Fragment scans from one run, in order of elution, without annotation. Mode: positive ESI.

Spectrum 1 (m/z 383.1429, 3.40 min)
m/z	107.059	121.075	135.057	145.044	147.093	149.073	161.039	161.078	167.088	173.040	174.049	175.054	227.166	243.161	255.161	299.155	301.168	314.081	315.087	319.123	329.108	330.112	332.097	347.120	348.123	365.128	366.134
Abund	0.07	0.02	0.03	0.03	0.03	0.04	0.02	0.02	0.05	0.07	0.06	0.03	0.02	0.02	0.02	0.02	0.04	0.22	0.05	0.09	0.11	0.03	0.04	1.00	0.19	0.22	0.04

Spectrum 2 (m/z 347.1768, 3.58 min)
m/z	107.057	131.061	143.062	145.042	145.078	147.058	159.059	160.062	161.038	161.074	169.081	171.061	172.067	173.077	181.082	185.077	187.092	188.064	189.072	195.098	199.093	201.073	202.078	213.074	215.089	219.085	227.091	228.094	231.086	237.148	241.144	265.145	283.157	284.160	329.165	330.166
Abund	0.05	0.05	0.07	0.03	0.11	0.04	0.31	0.04	0.28	0.05	0.08	0.09	0.04	0.07	0.04	0.11	0.12	0.04	0.06	0.03	0.04	1.00	0.11	0.18	0.03	0.13	0.41	0.04	0.03	0.06	0.04	0.09	0.20	0.03	0.22	0.03

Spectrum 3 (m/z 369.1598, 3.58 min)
m/z	95.057	105.042	107.058	119.061	131.061	133.077	145.077	147.058	147.092	149.074	157.078	159.097	167.085	169.077	171.096	173.111	187.093	209.115	210.121	211.130	215.086	215.125	217.144	227.163	229.179	243.161	255.160	257.173	267.159	273.174	285.174	287.191	303.178	353.161	367.203	369.158
Abund	0.11	0.08	0.24	0.12	0.08	0.15	0.10	0.08	0.18	0.08	0.09	0.09	0.14	0.08	0.14	0.09	0.12	0.09	0.09	0.10	0.09	0.10	0.08	0.19	0.08	0.10	0.09	0.08	0.14	0.22	0.16	0.08	0.11	0.37	0.10	1.00

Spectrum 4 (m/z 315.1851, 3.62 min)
m/z	109.074	119.060	121.074	129.046	131.061	133.041	133.077	135.056	143.063	145.080	147.057	147.094	149.073	155.062	157.078	161.075	163.091	171.096	173.076	173.111	181.082	183.099	187.093	197.113	199.094	209.115	211.096	211.132	213.151	237.148	239.164	251.167	253.144	267.161	269.176	315.187
Abund	0.15	0.21	0.19	0.13	0.21	0.21	0.26	0.12	0.20	0.28	1.00	0.23	0.17	0.22	0.21	0.15	0.25	0.21	0.22	0.13	0.14	0.20	0.15	0.18	0.14	0.25	0.19	0.25	0.14	0.12	0.21	0.14	0.13	0.14	0.44	0.23

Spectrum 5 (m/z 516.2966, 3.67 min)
m/z	121.077	125.997	133.077	145.077	147.093	159.096	161.113	171.094	185.078	185.116	187.128	190.032	199.130	203.125	208.046	209.047	209.112	210.047	211.131	213.148	215.126	222.062	227.128	227.165	243.161	248.083	254.189	255.194	297.138	319.232	337.242	338.248	462.263	463.272	464.268	513.314
Abund	0.03	0.43	0.03	0.04	0.04	0.03	0.03	0.04	0.03	0.04	0.05	0.05	0.04	0.03	1.00	0.10	0.04	0.04	0.03	0.12	0.04	0.02	0.04	0.03	0.05	0.03	0.05	0.07	0.03	0.08	0.49	0.14	0.35	0.07	0.04	0.04

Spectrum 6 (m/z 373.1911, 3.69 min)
m/z	95.055	105.042	109.072	119.059	121.002	121.075	123.019	133.078	137.035	149.109	157.077	169.080	171.094	182.092	183.099	209.115	229.908	231.162	246.909	247.914	249.151	267.161	271.149	294.233	295.156	355.176	357.186	371.174	373.191
Abund	0.02	0.02	0.02	0.02	0.02	0.02	0.02	0.02	0.01	0.02	0.02	0.01	0.02	0.02	0.01	0.02	0.01	0.02	0.02	0.03	0.02	0.02	0.02	0.02	0.02	0.05	0.01	0.08	1.00

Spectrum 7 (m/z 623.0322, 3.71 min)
m/z	125.966	269.924	289.932	290.917	329.949	331.945	351.952	353.948	373.958	393.964	395.961	413.971	415.967	455.982	457.978	475.990	477.986	540.004	541.005	558.016	623.032
Abund	0.04	0.04	0.08	0.05	0.04	0.10	0.07	0.04	0.04	0.21	0.04	0.14	0.12	0.18	0.06	0.19	0.36	0.89	0.08	0.30	1.00

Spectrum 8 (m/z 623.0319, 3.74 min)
m/z	125.966	269.924	289.932	290.916	291.929	329.949	331.945	351.951	353.948	373.959	393.965	395.960	413.971	415.966	455.982	457.981	475.990	477.986	478.986	540.004	541.009	558.015	623.031
Abund	0.04	0.04	0.06	0.05	0.04	0.04	0.12	0.07	0.06	0.04	0.22	0.04	0.13	0.15	0.19	0.06	0.23	0.33	0.05	0.90	0.09	0.31	1.00

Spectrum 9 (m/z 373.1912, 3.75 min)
m/z	107.059	133.077	147.060	157.080	195.097	243.077	343.178	344.181	355.143	355.174	357.198	358.206	361.189	371.174	373.191
Abund	0.01	0.01	0.01	0.02	0.01	0.01	0.07	0.01	0.01	0.01	0.02	0.01	0.03	0.11	1.00

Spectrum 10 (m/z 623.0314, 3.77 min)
m/z	269.924	287.935	289.931	290.917	291.927	311.937	317.056	331.944	333.941	351.952	352.936	353.948	393.964	395.960	413.971	415.966	455.983	457.978	475.990	477.985	478.985	540.004	541.007	558.014	623.032
Abund	0.06	0.06	0.07	0.04	0.04	0.04	0.04	0.12	0.04	0.09	0.04	0.06	0.23	0.05	0.12	0.14	0.18	0.06	0.22	0.38	0.04	0.96	0.11	0.32	1.00

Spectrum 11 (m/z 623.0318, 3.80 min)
m/z	269.925	287.936	289.931	290.917	331.944	333.941	351.953	353.948	393.964	395.959	413.971	415.967	455.983	457.981	475.990	477.985	478.982	540.004	541.007	558.016	623.032
Abund	0.05	0.04	0.07	0.04	0.11	0.04	0.08	0.04	0.22	0.04	0.11	0.11	0.17	0.05	0.23	0.33	0.04	0.93	0.09	0.29	1.00

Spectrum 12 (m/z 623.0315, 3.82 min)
m/z	125.966	269.923	287.936	289.931	290.917	291.927	331.945	333.941	351.952	352.937	353.947	373.955	393.964	395.958	413.972	415.968	455.984	457.980	475.990	477.986	478.986	540.004	541.007	558.015	623.031
Abund	0.04	0.04	0.04	0.07	0.04	0.05	0.13	0.04	0.07	0.04	0.04	0.05	0.24	0.04	0.14	0.13	0.21	0.06	0.21	0.36	0.04	0.94	0.10	0.33	1.00

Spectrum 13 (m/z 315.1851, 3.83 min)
m/z	129.044	131.061	141.046	143.062	145.042	145.078	147.057	149.073	155.064	157.080	167.065	169.081	171.059	171.096	175.091	181.082	183.098	189.073	189.108	195.099	196.103	197.114	209.116	210.122	211.130	213.112	223.133	227.128	236.140	238.156	251.165	252.169	269.177	270.181	297.173	315.185
Abund	0.18	0.14	0.09	0.20	0.10	0.20	0.20	0.17	0.16	0.22	0.11	0.16	0.21	0.10	0.22	0.24	0.23	0.54	0.20	0.85	0.14	0.10	0.38	0.13	0.15	0.27	0.23	0.18	0.09	0.13	1.00	0.17	0.95	0.19	0.09	0.19

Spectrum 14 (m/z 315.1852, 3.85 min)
m/z	95.056	129.045	131.061	133.077	143.062	145.042	145.079	147.058	149.038	155.065	157.042	157.079	163.091	169.080	171.059	171.096	175.092	181.082	183.097	189.072	189.109	195.099	196.103	201.073	201.109	209.115	211.131	213.111	215.089	223.132	227.128	236.142	251.165	252.171	269.177	315.184
Abund	0.12	0.26	0.15	0.14	0.26	0.14	0.28	0.32	0.19	0.24	0.13	0.20	0.12	0.21	0.37	0.19	0.22	0.28	0.22	1.00	0.21	0.91	0.14	0.20	0.12	0.37	0.15	0.15	0.15	0.24	0.16	0.14	0.68	0.12	0.73	0.22

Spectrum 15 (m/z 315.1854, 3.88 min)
m/z	81.039	91.024	95.056	107.059	109.074	119.059	131.061	133.077	143.063	145.042	145.078	147.057	148.062	149.036	149.075	155.064	157.079	159.095	169.081	171.059	171.096	181.081	183.097	185.113	187.092	195.099	197.112	199.093	209.113	211.132	213.111	241.179	251.165	253.146	269.177	315.184
Abund	0.17	0.18	0.18	0.25	0.66	0.85	0.43	0.23	0.30	0.17	0.41	1.00	0.22	0.43	0.20	0.22	0.20	0.27	0.36	0.42	0.30	0.26	0.21	0.19	0.44	0.72	0.20	0.26	0.45	0.28	0.26	0.19	0.37	0.19	0.59	0.25

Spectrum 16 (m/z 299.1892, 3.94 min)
m/z	93.041	105.042	107.058	109.075	117.043	119.059	129.045	131.061	133.077	141.046	143.062	145.078	146.082	155.064	157.079	159.095	167.064	169.080	171.098	181.082	182.086	183.098	195.098	196.104	197.114	209.115	211.129	221.118	236.141	237.148	238.153	251.164	253.181	282.149	297.173	299.188
Abund	0.08	0.11	0.08	0.08	0.07	0.11	0.09	0.22	0.09	0.10	0.19	1.00	0.16	0.16	0.18	0.19	0.08	0.22	0.19	0.21	0.09	0.16	0.56	0.18	0.24	0.23	0.09	0.15	0.40	0.27	0.11	0.15	0.22	0.25	0.27	0.14

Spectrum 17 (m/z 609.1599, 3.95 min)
m/z	119.024	147.021	148.026	165.034	277.167	301.060	302.062	303.063	331.177
Abund	0.03	0.50	0.07	0.03	0.07	1.00	0.16	0.03	0.02

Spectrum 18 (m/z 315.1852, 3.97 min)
m/z	129.046	131.061	143.062	149.073	155.063	157.079	159.059	167.064	168.071	169.081	171.096	175.092	181.081	182.086	183.097	185.078	189.109	195.098	196.103	199.093	209.115	210.120	211.131	213.111	221.114	223.132	224.137	227.127	236.141	251.166	252.169	269.142	269.177	270.180	297.174	313.169
Abund	0.15	0.13	0.15	0.12	0.17	0.26	0.35	0.11	0.08	0.18	0.09	0.23	0.20	0.08	0.21	0.11	0.19	0.98	0.17	0.07	0.27	0.09	0.12	0.21	0.09	0.20	0.07	0.10	0.09	0.99	0.15	0.07	1.00	0.14	0.15	0.10

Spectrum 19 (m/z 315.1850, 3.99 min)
m/z	95.057	129.044	131.061	141.046	143.062	145.042	145.079	149.073	155.064	157.080	159.059	160.063	169.081	171.096	175.092	181.082	182.088	183.097	185.077	189.108	195.098	196.103	197.114	209.115	211.094	211.130	213.110	221.118	223.132	236.141	251.166	252.137	252.169	269.177	270.181	313.169
Abund	0.13	0.20	0.19	0.12	0.19	0.15	0.16	0.13	0.24	0.30	0.97	0.12	0.23	0.16	0.24	0.21	0.13	0.26	0.18	0.15	1.00	0.17	0.14	0.38	0.15	0.12	0.26	0.14	0.23	0.14	0.84	0.15	0.15	0.85	0.14	0.28

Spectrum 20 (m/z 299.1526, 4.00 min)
m/z	95.056	105.044	107.058	119.060	131.058	133.041	133.077	143.063	145.078	146.079	147.057	147.096	155.064	156.071	157.077	159.058	159.101	167.065	169.081	171.096	173.074	181.083	183.060	183.097	185.076	195.096	197.077	199.092	209.115	210.124	211.131	223.132	227.094	253.145	254.150	299.154
Abund	0.07	0.08	0.13	0.10	0.28	0.20	0.08	0.12	0.32	0.07	0.08	0.08	1.00	0.07	0.14	0.07	0.08	0.08	0.19	0.13	0.09	0.20	0.12	0.09	0.19	0.26	0.18	0.09	0.09	0.10	0.16	0.12	0.08	0.25	0.08	0.12

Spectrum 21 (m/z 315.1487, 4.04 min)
m/z	145.043	149.038	157.043	159.058	171.060	173.040	187.056	188.060	197.079	199.057	200.060	201.073	209.115	213.074	214.077	227.127	269.139	315.148
Abund	0.04	0.03	0.08	0.04	0.08	0.03	1.00	0.12	0.03	0.15	0.02	0.02	0.03	0.21	0.04	0.04	0.05	0.04

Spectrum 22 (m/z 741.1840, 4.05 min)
m/z	119.023	147.021	148.025	165.033	287.043	288.047
Abund	0.05	1.00	0.11	0.05	0.29	0.05

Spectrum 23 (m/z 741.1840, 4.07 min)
m/z	119.023	147.021	148.025	165.034	287.043	288.047
Abund	0.05	1.00	0.11	0.05	0.27	0.04

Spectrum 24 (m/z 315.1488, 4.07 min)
m/z	117.044	145.041	149.037	149.074	157.043	159.059	171.060	173.039	187.056	188.060	189.069	197.077	197.115	199.057	201.072	209.116	211.131	213.074	214.078	227.126	253.181	269.141	271.157	271.191	315.148
Abund	0.02	0.04	0.02	0.03	0.10	0.05	0.09	0.05	1.00	0.11	0.03	0.02	0.02	0.16	0.02	0.03	0.02	0.23	0.03	0.05	0.02	0.04	0.03	0.02	0.04

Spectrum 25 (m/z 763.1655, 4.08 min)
m/z	147.022	148.025	148.999	167.008	184.053	213.158	229.031	239.051	243.127	257.073	285.059	289.121	308.018	309.025	313.057	314.060	315.149	317.197	335.219	339.149	361.022	379.021	390.060	391.164	431.200	459.129	477.112	478.114	479.118	525.074	615.085	616.085	633.094	761.430	763.166
Abund	0.23	0.02	0.02	0.02	0.01	0.01	0.01	0.04	0.01	0.01	0.02	0.01	0.04	0.05	0.14	0.02	0.01	0.01	0.01	0.01	0.02	0.03	0.01	0.01	0.01	0.01	0.36	0.06	0.02	0.01	0.03	0.01	0.01	0.02	1.00

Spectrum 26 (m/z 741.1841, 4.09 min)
m/z	119.023	147.021	148.025	165.033	287.043	288.046
Abund	0.06	1.00	0.10	0.03	0.29	0.05

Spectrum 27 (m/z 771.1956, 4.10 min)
m/z	117.007	145.005	147.022	177.035	178.038	287.043	288.047	485.139
Abund	0.02	0.11	0.25	1.00	0.11	0.27	0.05	0.02

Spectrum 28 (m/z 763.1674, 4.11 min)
m/z	147.022	203.088	231.085	239.050	283.144	287.041	308.016	309.028	313.056	345.161	349.184	357.190	371.176	385.149	389.162	405.156	413.222	415.207	415.235	417.224	477.110	478.111	487.236	763.165
Abund	0.07	0.04	0.04	0.03	0.03	0.03	0.11	0.04	0.17	0.04	0.05	0.03	0.05	0.03	0.04	0.03	0.06	0.03	0.05	0.03	0.33	0.07	0.04	1.00

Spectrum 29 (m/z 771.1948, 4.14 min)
m/z	145.005	145.076	147.021	148.025	177.035	178.038	179.042	184.057	287.043	288.051	317.053	769.445
Abund	0.15	0.02	0.33	0.08	1.00	0.13	0.02	0.02	0.35	0.04	0.04	0.03

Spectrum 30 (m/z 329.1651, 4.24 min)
m/z	79.022	105.041	151.089	157.079	159.056	161.039	163.054	165.070	173.075	175.056	177.075	183.099	187.056	189.071	199.057	201.072	202.076	203.052	203.090	211.095	213.074	215.050	215.089	223.133	225.112	227.091	229.074	229.106	230.114	237.147	243.123	265.143	267.160	268.132	283.158	329.165
Abund	0.10	0.11	0.12	0.09	0.09	0.24	0.20	0.09	0.09	0.26	0.13	0.10	0.41	0.20	0.10	0.26	0.09	0.81	0.14	0.12	0.19	0.20	0.15	0.09	0.09	0.28	0.20	0.21	0.33	0.10	0.14	0.12	0.12	0.17	0.50	1.00

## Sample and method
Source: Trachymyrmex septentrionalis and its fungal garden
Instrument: impact HD
Study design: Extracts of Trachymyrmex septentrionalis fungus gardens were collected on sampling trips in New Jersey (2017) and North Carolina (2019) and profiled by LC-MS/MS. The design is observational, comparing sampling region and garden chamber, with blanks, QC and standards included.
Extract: dichloromethane:methanol 2:1
Latitude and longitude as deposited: 34.93 N, 79.35 W
Material: fungus garden
Data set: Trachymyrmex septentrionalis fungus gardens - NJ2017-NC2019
